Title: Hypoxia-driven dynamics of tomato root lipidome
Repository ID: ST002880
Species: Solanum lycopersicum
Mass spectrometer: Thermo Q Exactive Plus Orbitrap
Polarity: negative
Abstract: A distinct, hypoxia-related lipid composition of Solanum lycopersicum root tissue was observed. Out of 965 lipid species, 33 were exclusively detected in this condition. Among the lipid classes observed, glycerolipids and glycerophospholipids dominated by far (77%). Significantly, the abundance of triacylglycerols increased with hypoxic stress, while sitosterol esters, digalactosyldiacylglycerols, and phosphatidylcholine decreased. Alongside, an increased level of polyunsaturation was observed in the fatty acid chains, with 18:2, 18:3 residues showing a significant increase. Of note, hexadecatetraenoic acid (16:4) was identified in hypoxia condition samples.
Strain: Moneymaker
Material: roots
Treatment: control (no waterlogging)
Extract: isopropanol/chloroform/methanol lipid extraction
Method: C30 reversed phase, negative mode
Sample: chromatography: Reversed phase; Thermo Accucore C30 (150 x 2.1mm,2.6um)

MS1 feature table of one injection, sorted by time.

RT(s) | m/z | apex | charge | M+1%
738 | 204.882 | 5.6e4 | - | -
738 | 203.883 | 5.1e4 | - | -
740 | 145.930 | 4.3e5 | - | -
740 | 698.477 | 4.1e5 | - | -
740 | 130.928 | 3.5e5 | - | -
740 | 303.899 | 3.0e5 | 1 | 23
740 | 770.498 | 2.2e5 | 1 | 46
740 | 201.858 | 1.9e5 | - | -
740 | 336.856 | 1.5e5 | - | -
740 | 417.876 | 9.4e4 | 1 | 45
740 | 335.856 | 8.1e4 | - | -
740 | 157.900 | 8.0e4 | - | -
740 | 228.906 | 7.2e4 | - | -
740 | 754.540 | 6.6e4 | - | -
740 | 158.892 | 5.7e4 | - | -
740 | 700.484 | 5.5e4 | - | -
740 | 779.500 | 5.3e4 | - | -
740 | 307.905 | 5.0e4 | - | -
742 | 134.921 | 2.1e5 | - | -
742 | 112.980 | 1.5e5 | - | -
742 | 112.946 | 1.4e5 | - | -
742 | 160.934 | 1.2e5 | - | -
742 | 333.856 | 1.2e5 | - | -
742 | 115.961 | 1.1e5 | - | -
742 | 274.896 | 1.0e5 | - | -
742 | 198.864 | 1.0e5 | - | -
742 | 127.039 | 9.9e4 | - | -
742 | 330.857 | 9.1e4 | - | -
742 | 190.921 | 8.4e4 | - | -
742 | 794.535 | 8.0e4 | - | -
742 | 338.858 | 7.8e4 | - | -
742 | 164.895 | 6.9e4 | - | -
742 | 343.853 | 6.1e4 | - | -
742 | 202.857 | 4.9e4 | - | -
743 | 750.508 | 2.4e5 | 1 | 36
743 | 693.475 | 1.2e5 | 1 | 45
743 | 160.892 | 1.2e5 | - | -
743 | 575.436 | 1.0e5 | - | -
743 | 643.442 | 6.8e4 | 1 | 33
743 | 614.501 | 5.8e4 | - | -
743 | 768.519 | 5.0e4 | - | -
745 | 705.472 | 1.3e5 | 1 | 38
745 | 682.488 | 7.0e4 | - | -
745 | 743.487 | 5.3e4 | - | -
747 | 193.931 | 6.5e4 | - | -
748 | 790.552 | 1.9e5 | 1 | 23
748 | 112.998 | 6.0e4 | - | -
750 | 767.550 | 8.0e4 | - | -
750 | 976.492 | 6.4e4 | - | -
750 | 827.482 | 5.2e4 | - | -
754 | 766.543 | 6.7e4 | - | -
754 | 827.321 | 4.9e4 | 3 | 118
755 | 975.491 | 8.6e4 | - | -
755 | 112.989 | 6.4e4 | - | -
756 | 803.555 | 1.4e5 | - | -
756 | 974.491 | 5.8e4 | - | -
756 | 894.548 | 5.4e4 | 1 | 45
756 | 940.538 | 4.9e4 | 1 | 64
757 | 825.791 | 5.2e4 | - | -
758 | 754.504 | 8.0e4 | 1 | 43
758 | 797.616 | 4.8e4 | - | -
758 | 112.998 | 5.3e4 | - | -
761 | 766.517 | 5.3e4 | - | -
762 | 719.488 | 1.3e5 | 1 | 38
763 | 889.531 | 1.1e5 | 1 | 57
763 | 935.520 | 1.1e5 | 1 | 64
763 | 947.595 | 8.7e4 | 1 | 44
765 | 772.516 | 1.3e5 | 1 | 53
765 | 856.525 | 9.8e4 | 1 | 64
765 | 112.980 | 9.3e4 | - | -
765 | 791.532 | 7.7e4 | 1 | 53
765 | 765.516 | 7.3e4 | - | -
767 | 146.922 | 3.1e5 | - | -
767 | 113.023 | 1.8e5 | - | -
767 | 741.472 | 1.7e5 | 1 | 49
767 | 127.039 | 9.9e4 | - | -
767 | 715.456 | 9.7e4 | 1 | 49
767 | 578.420 | 9.5e4 | 1 | 34
767 | 910.456 | 5.4e4 | 1 | 72
768 | 767.489 | 7.1e4 | 1 | 39
768 | 112.998 | 6.7e4 | - | -
770 | 657.451 | 7.7e4 | 1 | 49
771 | 859.535 | 5.1e5 | 1 | 50
771 | 840.546 | 2.9e5 | 1 | 46
771 | 340.237 | 2.2e5 | - | -
771 | 726.551 | 2.2e5 | 1 | 61
771 | 814.561 | 1.3e5 | 1 | 67
771 | 814.525 | 8.1e4 | 1 | 47
771 | 762.531 | 7.8e4 | 1 | 42
771 | 437.206 | 7.6e4 | - | -
771 | 597.189 | 7.5e4 | 1 | 40
771 | 115.915 | 6.3e4 | - | -
771 | 872.484 | 5.8e4 | - | -
771 | 112.990 | 5.4e4 | - | -
773 | 767.532 | 2.7e5 | 1 | 49
773 | 121.028 | 2.4e5 | - | -
775 | 114.933 | 3.0e5 | - | -
775 | 112.980 | 1.1e5 | - | -
775 | 112.981 | 1.1e5 | - | -
775 | 112.946 | 1.1e5 | - | -
775 | 158.969 | 8.7e4 | - | -
775 | 341.858 | 8.6e4 | - | -
775 | 158.911 | 7.5e4 | - | -
775 | 115.915 | 7.3e4 | - | -
775 | 226.978 | 6.6e4 | - | -
775 | 111.007 | 5.1e4 | - | -
776 | 342.855 | 8.3e4 | - | -
776 | 128.927 | 8.1e4 | - | -
776 | 429.359 | 6.7e4 | - | -
776 | 173.925 | 6.1e4 | - | -
776 | 199.850 | 4.9e4 | - | -
776 | 213.910 | 4.9e4 | - | -
776 | 274.896 | 4.7e4 | - | -
778 | 212.910 | 5.4e5 | - | -
778 | 200.858 | 3.3e5 | - | -
778 | 643.179 | 1.7e5 | 1 | 42
778 | 259.901 | 1.6e5 | - | -
778 | 336.856 | 6.9e4 | - | -
778 | 193.931 | 6.0e4 | - | -
778 | 333.856 | 5.9e4 | - | -
778 | 256.906 | 5.8e4 | - | -
778 | 201.858 | 5.4e4 | - | -
778 | 334.855 | 5.3e4 | - | -
780 | 951.235 | 2.5e5 | 1 | 95
780 | 135.894 | 8.0e4 | - | -
780 | 313.079 | 5.0e4 | - | -
780 | 165.040 | 4.9e4 | - | -
780 | 209.849 | 4.7e4 | - | -
781 | 136.890 | 2.1e5 | - | -
781 | 838.434 | 9.1e4 | 1 | 62
781 | 157.900 | 5.2e4 | - | -
783 | 845.429 | 2.3e5 | 1 | 48
785 | 829.567 | 3.4e5 | 1 | 26
786 | 117.935 | 4.9e5 | - | -
786 | 723.497 | 1.6e5 | 1 | 41
786 | 708.490 | 6.2e4 | - | -
787 | 561.523 | 1.3e5 | 1 | 40
787 | 577.447 | 8.6e4 | 1 | 45
787 | 384.263 | 7.1e4 | - | -
789 | 886.439 | 7.0e4 | - | -
790 | 760.558 | 1.4e5 | 1 | 35
790 | 831.531 | 1.1e5 | 1 | 43
790 | 887.439 | 1.1e5 | 1 | 82
790 | 737.859 | 5.6e4 | 1 | 54
790 | 852.576 | 7.1e4 | 1 | 56
791 | 115.878 | 5.4e4 | - | -
792 | 842.428 | 1.1e5 | 1 | 55
792 | 861.423 | 4.8e4 | 1 | 64
793 | 598.506 | 2.8e5 | 1 | 38
793 | 767.531 | 1.3e5 | 1 | 33
795 | 146.923 | 2.9e5 | - | -
795 | 722.615 | 5.5e4 | - | -
795 | 843.530 | 5.0e4 | 1 | 58
796 | 666.493 | 1.1e5 | 1 | 38
796 | 781.632 | 7.5e4 | - | -
796 | 752.536 | 6.3e4 | - | -
798 | 112.946 | 1.1e5 | - | -
798 | 856.443 | 7.9e4 | 1 | 49
800 | 596.490 | 3.1e5 | 1 | 33
800 | 710.467 | 2.9e5 | 1 | 62
800 | 664.478 | 1.7e5 | 1 | 37
803 | 707.487 | 1.2e5 | - | -
803 | 768.518 | 7.3e4 | 1 | 41
803 | 947.459 | 5.5e4 | - | -
804 | 112.980 | 1.2e5 | - | -
804 | 771.519 | 9.0e4 | - | -
806 | 835.559 | 1.6e5 | 1 | 59
806 | 112.945 | 1.4e5 | - | -
806 | 824.546 | 9.6e4 | 1 | 47
807 | 870.540 | 4.9e4 | - | -
809 | 973.611 | 5.1e5 | 1 | 51
809 | 859.535 | 2.8e5 | 1 | 43
809 | 113.023 | 1.9e5 | - | -
809 | 756.563 | 1.3e5 | 1 | 47
809 | 892.607 | 7.5e4 | 1 | 75
811 | 145.050 | 3.5e5 | - | -
811 | 798.530 | 2.7e5 | 1 | 48
811 | 776.546 | 2.3e5 | 1 | 45
811 | 709.482 | 6.0e4 | - | -
812 | 113.988 | 4.7e5 | - | -
812 | 217.854 | 6.5e4 | - | -
812 | 340.860 | 5.6e4 | - | -
812 | 116.931 | 5.3e4 | - | -
812 | 144.928 | 5.1e4 | - | -
812 | 165.055 | 5.1e4 | - | -
814 | 112.998 | 7.4e4 | - | -
815 | 683.466 | 2.8e5 | 1 | 43
815 | 130.928 | 2.3e5 | - | -
815 | 113.023 | 2.3e5 | - | -
815 | 128.927 | 1.1e5 | - | -
815 | 159.039 | 9.7e4 | - | -
815 | 158.983 | 5.2e4 | - | -
817 | 772.514 | 5.2e5 | 1 | 47
817 | 739.541 | 2.8e5 | - | -
817 | 112.988 | 1.8e5 | - | -
817 | 786.574 | 1.2e5 | 1 | 66
817 | 158.969 | 1.2e5 | - | -
817 | 781.548 | 9.5e4 | 1 | 48
817 | 840.472 | 7.2e4 | 1 | 71
817 | 873.550 | 6.3e4 | 1 | 46
